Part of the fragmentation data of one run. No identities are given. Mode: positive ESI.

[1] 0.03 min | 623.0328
125.9911 17
331.9507 15
393.9701 18
415.9731 18
455.9859 17
475.9971 17
477.9910 30
540.0066 100
558.0152 29
623.0320 64

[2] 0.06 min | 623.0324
331.9563 20
393.9709 27
412.0060 13
455.9914 15
457.9863 14
475.9950 16
477.9899 59
540.0076 100
558.0168 44
623.0330 87

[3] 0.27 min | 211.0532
91.0390 12
167.0334 7
168.0419 100
169.0442 12
182.0566 8
183.0618 12
184.0644 8
196.0319 15
197.0356 12
211.0547 16

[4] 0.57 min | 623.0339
125.9904 19
289.9481 12
351.9630 12
393.9712 24
415.9730 14
455.9854 31
477.9938 35
540.0060 78
558.0174 37
623.0309 100

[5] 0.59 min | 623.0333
393.9743 22
413.9822 22
415.9760 23
455.9888 19
457.9889 17
477.9909 50
540.0074 100
541.0066 17
558.0188 23
623.0326 95

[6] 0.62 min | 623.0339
292.9221 18
351.9667 16
413.9732 33
415.9745 17
455.9906 19
475.9960 36
477.9914 42
540.0057 98
558.0161 57
623.0297 100

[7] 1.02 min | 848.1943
141.0187 55
159.0297 45
201.0410 85
219.0520 100
229.0343 50
247.0457 33
299.0425 30
359.0564 37
419.0822 82
447.0701 30

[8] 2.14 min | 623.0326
290.0089 13
331.9553 16
393.9731 17
413.9699 15
456.9818 13
475.9925 26
477.9940 48
540.0068 62
558.0195 48
623.0298 100

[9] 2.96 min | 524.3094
98.0642 20
144.1015 17
155.0827 25
183.1505 24
195.1100 23
211.1435 23
215.1366 33
217.1185 65
218.1231 24
314.1726 100

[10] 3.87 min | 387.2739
83.9432 5
124.0546 4
178.1207 13
180.0784 6
205.1322 100
206.1347 12
238.9053 5
243.0898 4
281.0703 5
355.0673 4

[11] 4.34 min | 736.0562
115.0381 20
326.9482 12
407.2109 12
452.2223 12
475.9486 12
642.3510 14
644.0118 100
644.8271 12
645.0097 34
646.0067 12

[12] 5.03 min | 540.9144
210.0697 29
352.9492 86
354.9474 97
355.9509 34
379.0360 100
380.0383 21
381.0341 75
382.0383 25
538.9323 22
540.9114 41

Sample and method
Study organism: Homo sapiens
MS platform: maXis
Preparation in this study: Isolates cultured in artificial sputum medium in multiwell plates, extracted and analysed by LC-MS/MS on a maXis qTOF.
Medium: artificial sputum medium
Material: culture
Project: CF Strains ASM Media
Keywords: Cystic Fibrosis, isolates, pathogen
Accession: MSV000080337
